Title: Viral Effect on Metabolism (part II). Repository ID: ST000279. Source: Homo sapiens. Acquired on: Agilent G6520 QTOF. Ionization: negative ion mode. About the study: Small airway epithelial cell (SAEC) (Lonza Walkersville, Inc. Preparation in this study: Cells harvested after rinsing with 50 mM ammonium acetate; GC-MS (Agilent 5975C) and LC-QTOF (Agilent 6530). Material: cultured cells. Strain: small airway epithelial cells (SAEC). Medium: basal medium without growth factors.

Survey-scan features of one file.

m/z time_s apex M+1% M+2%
156.072 568 1.1e3 - -
677.039 569 1.7e3 - -
518.183 569 1.7e3 - -
486.895 569 1.4e3 - -
118.970 570 3.2e3 - -
263.055 570 1.8e3 - -
789.964 570 1.7e3 - -
225.080 570 1.2e3 - -
322.075 571 1.2e3 - -
365.266 572 1.2e3 - -
494.900 572 1.1e3 - -
214.044 573 2.9e3 - -
253.072 573 1.7e3 - -
211.070 573 1.6e3 - -
474.120 573 1.5e3 - -
412.204 573 1.4e3 - -
457.151 573 1.2e3 - -
458.978 573 1.2e3 - -
368.981 574 1.7e3 - -
585.077 574 1.6e3 - -
706.988 574 1.3e3 - -
209.078 575 2.8e3 - -
174.106 575 2.5e3 - -
729.240 575 2.5e3 39 -
532.876 575 1.6e3 - -
253.029 575 1.5e3 - -
789.196 575 1.5e3 - -
473.922 575 1.1e3 - -
474.918 576 2.2e3 - -
850.915 576 2.1e3 - -
787.198 576 1.6e3 - -
693.022 576 1.5e3 - -
550.862 576 1.3e3 - -
642.800 576 1.1e3 - -
358.006 576 1.1e3 - -
268.800 577 3.2e3 - -
527.123 577 2.9e3 - -
966.832 577 1.9e3 - -
447.180 577 1.7e3 - -
141.124 577 1.2e3 - -
1024.791 577 1.1e3 - -
231.062 578 2.8e3 - -
1164.960 578 2.4e3 - -
248.043 578 1.9e3 - -
187.991 578 1.6e3 - -
847.155 578 1.2e3 - -
214.047 579 3.0e3 - -
588.835 579 3.0e3 - -
646.794 579 2.2e3 - -
648.791 579 1.3e3 - -
289.001 579 1.3e3 - -
905.113 579 1.3e3 - -
902.881 579 1.1e3 - -
1047.045 580 2.5e3 - -
150.886 580 2.4e3 - -
584.842 580 1.7e3 - -
995.079 580 1.6e3 - -
437.000 580 1.4e3 - -
504.030 580 1.3e3 - -
791.962 580 1.1e3 - -
413.966 581 2.6e3 - -
1166.957 581 2.6e3 42 -
266.803 581 2.1e3 - -
962.837 581 2.1e3 - -
734.998 581 2.1e3 - -
416.962 581 1.5e3 - -
731.236 581 1.5e3 - -
491.142 581 1.3e3 - -
706.750 581 1.2e3 - -
645.025 581 1.2e3 - -
904.878 582 2.4e3 - -
492.903 582 2.3e3 - -
964.835 582 2.2e3 - -
490.906 582 1.8e3 - -
1050.047 582 1.6e3 - -
134.898 582 1.6e3 - -
1110.996 582 1.6e3 - -
906.876 583 2.6e3 - -
411.969 583 2.4e3 - -
704.753 583 1.7e3 - -
687.021 583 1.6e3 - -
702.754 583 1.5e3 - -
936.125 583 1.5e3 - -
378.982 583 1.2e3 - -
218.103 584 3.3e3 - -
270.975 584 1.6e3 - -
845.157 584 1.2e3 - -
787.967 584 1.2e3 - -
1052.043 584 1.2e3 - -
526.883 585 3.9e3 - -
586.838 585 3.5e3 - -
162.838 585 2.7e3 - -
529.116 585 2.1e3 - -
908.873 585 1.5e3 - -
589.066 585 1.2e3 - -
968.828 585 1.1e3 - -
1107.001 586 2.8e3 39 -
524.298 586 2.7e3 36 -
428.937 586 1.5e3 - -
345.088 586 1.4e3 - -
746.976 586 1.2e3 - -
957.970 587 3.3e3 23 -
432.948 587 2.7e3 - -
152.883 587 2.4e3 - -
270.797 587 2.2e3 - -
186.112 587 1.6e3 - -
205.018 587 1.4e3 - -
134.896 587 1.3e3 - -
1162.962 587 1.1e3 - -
848.917 588 3.7e3 - -
732.004 588 2.7e3 - -
644.797 588 2.1e3 - -
730.007 588 2.0e3 - -
313.022 588 1.7e3 - -
762.711 588 1.3e3 - -
225.081 588 1.1e3 - -
311.024 589 3.1e3 - -
217.083 589 3.0e3 - -
559.125 589 3.0e3 - -
792.956 589 2.0e3 - -
469.928 589 1.6e3 - -
844.925 590 2.5e3 - -
435.006 590 2.0e3 - -
590.834 590 1.4e3 - -
370.979 590 1.3e3 - -
378.987 590 1.2e3 - -
949.100 590 1.1e3 - -
160.841 591 2.7e3 - -
197.807 591 2.6e3 - -
1108.999 591 2.5e3 - -
1168.955 591 1.8e3 - -
990.089 591 1.7e3 - -
689.018 591 1.7e3 - -
447.177 591 1.5e3 - -
437.005 591 1.4e3 - -
1048.047 591 1.1e3 - -
629.061 592 2.1e3 - -
931.360 592 1.5e3 - -
734.003 592 1.5e3 - -
744.973 592 1.1e3 - -
415.966 592 1.1e3 - -
322.075 593 1.2e3 - -
876.169 594 3.8e3 - -
419.085 594 2.1e3 - -
1053.038 594 1.5e3 - -
637.127 594 1.1e3 - -
1051.041 595 3.4e3 - -
1105.004 595 1.5e3 - -
455.177 595 1.4e3 - -
937.122 595 1.1e3 - -
518.190 595 1.1e3 - -
1192.212 596 1.6e3 - -
833.180 596 1.3e3 - -
270.978 596 1.1e3 - -
992.086 597 2.4e3 - -
313.019 597 1.7e3 - -
323.092 597 1.1e3 - -
932.131 598 2.7e3 - -
994.080 598 1.5e3 - -
889.147 598 1.4e3 - -
467.017 599 1.1e3 - -
436.941 599 1.1e3 - -
522.281 599 1.1e3 - -
221.012 600 3.3e3 - -
434.945 600 2.8e3 - -
435.002 600 1.9e3 - -
618.085 600 1.6e3 53 -
1191.209 601 3.8e3 - -
465.020 601 1.9e3 - -
168.965 601 1.6e3 - -
487.000 601 1.2e3 - -
573.100 601 1.2e3 - -
752.984 601 1.2e3 - -
889.142 601 1.2e3 - -
706.993 601 1.2e3 - -
695.028 602 2.2e3 - -
446.074 602 2.1e3 - -
458.978 602 1.7e3 - -
461.114 602 1.3e3 - -
693.028 603 2.0e3 - -
1011.038 603 1.9e3 - -
513.029 603 1.4e3 - -
461.051 603 1.2e3 - -
379.048 604 3.2e3 - -
667.142 604 2.1e3 - -
953.109 604 1.2e3 - -
460.969 604 1.2e3 - -
233.002 604 1.1e3 - -
429.043 605 3.3e3 - -
193.008 605 3.1e3 - -
895.149 605 2.1e3 - -
897.156 605 1.8e3 - -
253.029 605 1.8e3 - -
111.006 605 1.5e3 - -
378.056 605 1.3e3 - -
399.034 606 3.2e3 - -
689.123 606 1.8e3 - -
719.058 606 1.8e3 - -
706.149 606 1.7e3 - -
481.033 606 1.4e3 - -
378.051 606 1.4e3 - -
721.049 606 1.4e3 - -
1155.228 606 1.3e3 - -
719.128 606 1.2e3 - -
459.052 607 2.8e3 - -
401.023 607 2.1e3 - -
253.073 607 1.6e3 - -
869.265 607 1.5e3 - -
595.122 607 1.4e3 - -
419.075 607 1.3e3 - -
979.141 607 1.3e3 - -
631.165 608 3.5e3 27 -
921.189 608 2.6e3 52 -
393.067 608 2.5e3 - -
453.088 608 2.3e3 - -
663.087 608 2.1e3 - -
483.020 608 1.7e3 - -
691.181 608 1.4e3 - -
891.246 608 1.3e3 - -
705.062 608 1.2e3 - -
966.232 608 1.2e3 - -
365.265 608 1.2e3 - -
838.192 609 1.8e3 - -
923.170 609 1.6e3 - -
715.151 609 1.6e3 - -
432.094 609 1.6e3 - -
1183.246 609 1.3e3 52 -
477.049 609 1.1e3 - -
965.137 609 1.1e3 - -
537.086 609 1.1e3 - -
1097.271 610 2.3e3 52 60
359.023 610 2.0e3 - -
414.141 610 1.9e3 - -
683.076 610 1.8e3 - -
659.112 610 1.5e3 - -
255.107 611 2.9e3 - -
301.092 611 2.2e3 - -
535.117 611 1.8e3 - -
515.156 611 1.6e3 - -
219.084 611 1.4e3 - -
335.067 612 3.1e3 - -
1181.261 612 1.5e3 63 -
923.178 612 1.3e3 - -
825.180 612 1.2e3 - -
411.059 613 2.4e3 - -
953.344 613 1.3e3 - -
743.177 614 3.0e3 40 -
627.113 614 1.3e3 - -
663.368 614 1.1e3 - -
662.176 615 2.5e3 - -
909.381 615 1.8e3 - -
688.370 615 1.4e3 - -
1034.306 615 1.2e3 - -
411.055 616 3.1e3 - -
241.091 616 2.6e3 - -
693.266 617 1.8e3 39 -
943.211 617 1.7e3 - -
506.082 617 1.5e3 - -
650.302 617 1.4e3 - -
1168.326 617 1.4e3 - -
648.104 617 1.4e3 - -
339.047 617 1.1e3 - -
565.102 618 3.6e3 - -
684.160 618 1.9e3 - -
522.157 618 1.7e3 - -
300.069 618 1.6e3 - -
485.098 618 1.2e3 - -
774.223 618 1.1e3 - -
775.228 618 1.1e3 - -
322.086 619 2.2e3 - -
997.350 619 2.0e3 - -
581.170 620 3.6e3 - -
1033.306 620 2.6e3 - -
484.101 620 2.5e3 - -
686.142 620 2.2e3 - -
172.006 620 1.3e3 - -
195.082 620 1.2e3 - -
945.217 621 3.4e3 45 26
479.183 621 2.0e3 - -
236.077 621 1.7e3 - -
1099.317 621 1.4e3 - -
595.144 621 1.2e3 - -
715.242 621 1.1e3 - -
1042.314 621 1.1e3 - -
967.195 622 2.1e3 - -
795.206 622 1.8e3 - -
258.057 622 1.7e3 - -
1027.222 622 1.4e3 45 -
773.223 623 3.2e3 - -
704.376 623 1.8e3 - -
455.167 623 1.8e3 - -
262.073 623 1.5e3 - -
879.188 623 1.3e3 - -
1035.302 623 1.3e3 - -
1121.316 623 1.2e3 - -
922.252 623 1.1e3 - -
996.353 624 2.6e3 - -
435.123 624 2.2e3 - -
515.158 624 1.6e3 - -
235.180 624 1.6e3 - -
225.080 624 1.4e3 - -
456.196 624 1.3e3 - -
671.175 624 1.1e3 - -
535.126 625 2.5e3 - -
765.159 625 2.0e3 - -
862.240 625 1.5e3 - -
768.145 625 1.3e3 - -
968.203 625 1.2e3 - -
650.195 625 1.1e3 - -
1041.315 626 3.4e3 - -
687.123 626 1.4e3 - -
306.072 626 1.3e3 - -
1124.301 627 3.0e3 77 33
470.117 627 2.2e3 - -
417.069 627 1.7e3 - -
849.145 627 1.7e3 - -
112.985 627 1.2e3 - -
923.162 627 1.1e3 - -
219.082 628 1.4e3 - -
767.143 629 3.7e3 - -
908.251 629 2.8e3 - -
281.098 629 2.3e3 - -
399.031 629 1.5e3 - -
1168.304 629 1.4e3 - -
1169.260 629 1.3e3 - -
566.108 629 1.2e3 - -
673.372 629 1.1e3 - -
707.118 630 3.9e3 35 20
602.158 630 3.3e3 - -
275.048 630 2.9e3 - -
463.066 630 1.9e3 - -
801.215 630 1.7e3 - -
649.195 630 1.6e3 - -
1189.242 630 1.6e3 - -
989.181 630 1.2e3 - -
439.054 630 1.1e3 - -
337.053 631 3.5e3 - -
1167.260 631 2.6e3 - -
300.068 631 2.3e3 - -
377.046 631 2.3e3 - -
930.254 631 2.0e3 - -
865.470 631 1.9e3 - -
296.054 631 1.8e3 - -
1147.278 631 1.6e3 - -
249.029 631 1.3e3 - -
523.033 631 1.1e3 - -
411.057 632 3.8e3 - -
670.177 632 3.5e3 - -
130.045 632 2.3e3 - -
648.102 632 2.2e3 - -
991.166 632 2.1e3 - -
337.234 632 2.1e3 - -
365.264 632 1.7e3 - -
426.063 632 1.3e3 - -
269.247 632 1.3e3 - -
1062.022 632 1.2e3 - -
606.005 632 1.1e3 - -
863.491 633 3.7e3 - -
357.040 633 2.2e3 - -
492.098 633 1.6e3 - -
313.080 633 1.5e3 - -
676.354 633 1.3e3 - -
754.157 633 1.2e3 - -
705.058 633 1.1e3 201 -
689.399 634 3.5e3 - -
451.161 634 3.1e3 - -
789.121 634 2.0e3 - -
691.385 634 1.6e3 - -
209.069 634 1.6e3 - -
692.159 634 1.6e3 - -
641.092 634 1.4e3 - -
909.174 634 1.2e3 - -
731.083 635 3.8e3 29 -
337.049 635 3.7e3 28 -
837.475 635 2.4e3 62 -
729.103 635 2.4e3 - -
731.410 635 2.3e3 - -
688.373 635 2.2e3 - -
687.103 635 2.2e3 - -
587.084 635 2.1e3 - -
929.163 635 2.1e3 - -
671.067 635 1.8e3 - -
719.399 635 1.8e3 - -
776.144 635 1.6e3 - -
672.374 635 1.5e3 - -
733.406 635 1.3e3 - -
493.122 635 1.2e3 - -
439.049 635 1.2e3 - -
190.013 635 1.1e3 - -
205.061 635 1.1e3 - -
992.169 635 1.1e3 - -
419.051 636 3.0e3 - -
611.044 636 2.6e3 - -
1013.147 636 2.3e3 - -
359.037 636 2.2e3 - -
1035.125 636 1.8e3 - -
864.490 636 1.8e3 - -
745.417 636 1.6e3 66 57
703.381 636 1.5e3 - -
859.026 636 1.5e3 - -
